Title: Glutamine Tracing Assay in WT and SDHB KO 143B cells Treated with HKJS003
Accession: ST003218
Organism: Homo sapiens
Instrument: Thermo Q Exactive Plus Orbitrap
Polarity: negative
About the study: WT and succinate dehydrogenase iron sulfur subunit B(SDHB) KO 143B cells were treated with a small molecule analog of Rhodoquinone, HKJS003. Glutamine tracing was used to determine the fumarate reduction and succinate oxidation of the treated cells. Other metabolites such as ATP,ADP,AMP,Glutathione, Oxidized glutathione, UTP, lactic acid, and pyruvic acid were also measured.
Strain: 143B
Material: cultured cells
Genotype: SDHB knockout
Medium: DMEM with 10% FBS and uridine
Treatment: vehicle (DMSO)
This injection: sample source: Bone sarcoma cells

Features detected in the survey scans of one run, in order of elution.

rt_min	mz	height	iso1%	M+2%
11.11	220.084	6.8e4	-	-
11.11	213.149	6.5e4	-	-
11.11	215.068	6.0e4	-	-
11.11	112.003	5.8e4	-	-
11.11	115.920	5.6e4	-	-
11.14	176.057	1.2e5	-	-
11.14	137.046	1.2e5	-	-
11.14	147.055	1.0e5	-	-
11.14	188.094	9.1e4	-	-
11.14	148.062	8.9e4	-	-
11.14	182.046	8.9e4	-	-
11.14	149.054	8.1e4	-	-
11.14	115.029	7.8e4	-	-
11.14	116.042	6.7e4	-	-
11.14	167.057	6.7e4	-	-
11.14	212.057	6.1e4	-	-
11.14	130.094	6.0e4	-	-
11.14	111.044	6.0e4	-	-
11.14	136.961	5.8e4	-	-
11.14	129.030	5.7e4	-	-
11.14	198.041	5.6e4	-	-
11.14	222.078	5.4e4	-	-
11.16	360.971	2.1e5	-	-
11.16	299.007	1.9e5	-	-
11.16	168.990	9.2e4	-	-
11.16	376.984	7.3e4	-	-
11.19	604.071	7.8e4	-	-
11.19	398.956	6.8e4	-	-
11.19	136.039	5.4e4	-	-
11.21	458.949	7.7e4	-	-
11.21	219.088	6.5e4	-	-
11.21	218.068	6.3e4	-	-
11.21	141.066	6.0e4	-	-
11.21	197.894	5.4e4	-	-
11.23	251.968	1.3e5	-	-
11.23	180.077	7.7e4	-	-
11.23	189.041	6.0e4	-	-
11.23	117.068	5.4e4	-	-
11.24	481.978	1.7e5	-	-
11.26	482.975	4.3e5	11	-
11.26	254.913	9.2e4	-	-
11.28	504.945	7.6e4	-	-
11.28	152.059	6.6e4	-	-
11.28	125.023	5.4e4	-	-
11.33	169.086	6.3e4	-	-
11.35	117.020	1.7e5	-	-
11.35	369.000	1.6e5	8	-
11.35	158.035	1.3e5	-	-
11.35	185.046	1.0e5	-	-
11.35	132.039	8.1e4	-	-
11.35	118.004	7.4e4	-	-
11.35	212.057	6.9e4	-	-
11.35	115.029	6.7e4	-	-
11.35	222.078	6.4e4	-	-
11.35	119.035	6.1e4	-	-
11.35	135.038	6.0e4	-	-
11.35	201.089	5.9e4	-	-
11.35	146.046	5.8e4	-	-
11.35	112.998	5.6e4	-	-
11.38	131.082	3.2e5	-	-
11.38	197.039	9.8e4	-	-
11.38	220.084	5.3e4	-	-
11.40	84.019	8.4e4	-	-
11.40	94.040	6.1e4	-	-
11.40	99.008	5.9e4	-	-
11.40	252.924	5.4e4	-	-
11.43	79.029	7.2e4	-	-
11.43	149.054	7.1e4	-	-
11.43	93.000	5.7e4	-	-
11.43	191.028	5.3e4	-	-
11.48	130.050	6.4e4	-	-
11.50	117.018	2.0e5	-	-
11.50	216.928	2.0e5	-	-
11.50	136.961	7.4e4	-	-
11.52	150.001	5.4e4	-	-
11.55	422.088	1.7e5	16	3
11.55	272.089	5.4e4	-	-
11.57	225.089	2.4e5	-	-
11.57	117.020	2.4e5	-	-
11.57	228.089	2.3e5	3	-
11.57	147.030	2.0e5	-	-
11.57	155.035	1.6e5	-	-
11.57	211.073	1.5e5	-	-
11.57	143.035	1.4e5	-	-
11.57	255.100	1.3e5	-	-
11.57	241.084	1.3e5	-	-
11.57	149.035	1.2e5	-	-
11.57	170.046	1.1e5	-	-
11.57	232.084	1.1e5	-	-
11.57	149.054	1.0e5	-	-
11.57	177.041	9.8e4	-	-
11.57	223.074	9.5e4	-	-
11.57	212.057	9.5e4	-	-
11.57	189.041	9.4e4	-	-
11.57	190.062	9.4e4	-	-
11.57	217.073	9.4e4	-	-
11.57	219.088	9.3e4	-	-
11.57	115.029	9.3e4	-	-
11.57	108.032	9.2e4	-	-
11.57	132.039	9.2e4	-	-
11.57	246.100	9.0e4	-	-
11.57	251.105	8.9e4	-	-
11.57	201.089	8.7e4	-	-
11.57	167.057	7.9e4	-	-
11.57	220.084	7.8e4	-	-
11.57	182.047	7.7e4	-	-
11.57	118.004	7.6e4	-	-
11.57	146.046	7.6e4	-	-
11.57	207.088	7.5e4	-	-
11.57	155.045	7.5e4	-	-
11.57	172.070	7.5e4	-	-
11.57	79.029	7.4e4	-	-
11.57	144.019	7.3e4	-	-
11.57	180.077	7.2e4	-	-
11.57	109.003	7.2e4	-	-
11.57	158.054	7.0e4	-	-
11.57	160.070	6.8e4	-	-
11.57	197.083	6.8e4	-	-
11.57	168.041	6.4e4	-	-
11.57	94.040	6.3e4	-	-
11.57	164.065	6.2e4	-	-
11.57	92.032	6.1e4	-	-
11.57	192.077	6.1e4	-	-
11.57	129.030	6.0e4	-	-
11.57	123.038	5.9e4	-	-
11.57	281.116	5.7e4	-	-
11.57	116.079	5.5e4	-	-
11.57	231.100	5.3e4	-	-
11.60	343.066	1.6e5	-	-
11.60	74.992	1.3e5	-	-
11.60	344.062	1.0e5	-	-
11.60	198.917	7.5e4	-	-
11.60	164.115	6.9e4	-	-
11.60	373.032	6.2e4	-	-
11.65	338.049	2.2e5	-	-
11.69	375.038	3.9e5	-	-
11.69	74.992	1.3e5	-	-
11.69	95.916	1.2e5	-	-
11.70	371.018	9.7e4	-	-
11.72	376.035	2.7e5	-	-
11.72	143.915	1.6e5	-	-
11.72	407.010	9.6e4	-	-
11.72	408.007	7.7e4	-	-
11.72	176.941	5.7e4	-	-
11.72	372.016	7.7e4	-	-
11.74	107.037	9.5e4	-	-
11.74	147.055	7.0e4	-	-
11.74	377.033	6.9e4	-	-
11.74	238.910	5.9e4	-	-
11.77	304.061	6.1e4	-	-
11.77	144.019	5.9e4	-	-
11.79	133.991	9.7e4	-	-
11.79	97.003	6.4e4	-	-
11.81	401.993	1.5e5	-	-
11.84	581.033	1.1e5	-	-
11.84	178.884	9.2e4	-	-
11.84	402.996	8.4e4	-	-
11.84	524.975	7.6e4	-	-
11.89	601.011	1.5e5	-	-
11.89	160.892	7.3e4	-	-
11.89	522.981	6.7e4	15	-
11.89	622.993	6.3e4	19	-
11.91	117.019	1.5e5	-	-
11.91	162.893	9.0e4	-	-
11.91	135.894	5.7e4	-	-
11.91	80.010	5.4e4	-	-
11.91	201.089	5.4e4	-	-
11.94	521.984	1.5e5	-	-
11.94	112.936	7.7e4	-	-
11.96	216.853	1.8e5	-	-
11.96	294.831	9.7e4	-	-
11.96	129.038	6.2e4	-	-
11.96	156.894	5.5e4	-	-
11.98	129.030	5.9e4	-	-
11.98	151.039	5.8e4	-	-
11.98	169.123	5.4e4	-	-
12.01	117.019	1.5e5	-	-
12.01	148.062	9.1e4	-	-
12.01	207.088	6.1e4	-	-
12.01	117.045	5.9e4	-	-
12.01	119.035	5.8e4	-	-
12.01	108.032	5.7e4	-	-
12.01	164.065	5.4e4	-	-
12.08	350.861	8.6e4	-	-
12.08	155.070	6.2e4	-	-
12.08	140.071	5.7e4	-	-
12.10	118.950	1.2e5	-	-
12.10	136.949	9.1e4	-	-
12.10	161.913	6.6e4	-	-
12.13	158.943	1.2e5	-	-
12.13	224.916	6.2e4	-	-
12.13	176.941	5.8e4	-	-
12.15	117.020	1.6e5	-	-
12.15	90.026	6.1e4	-	-
12.15	485.200	5.8e4	-	-
12.15	231.100	5.3e4	-	-
12.20	196.910	6.5e4	-	-
12.20	80.010	5.8e4	-	-
12.23	215.093	8.8e4	-	-
12.23	219.088	8.0e4	-	-
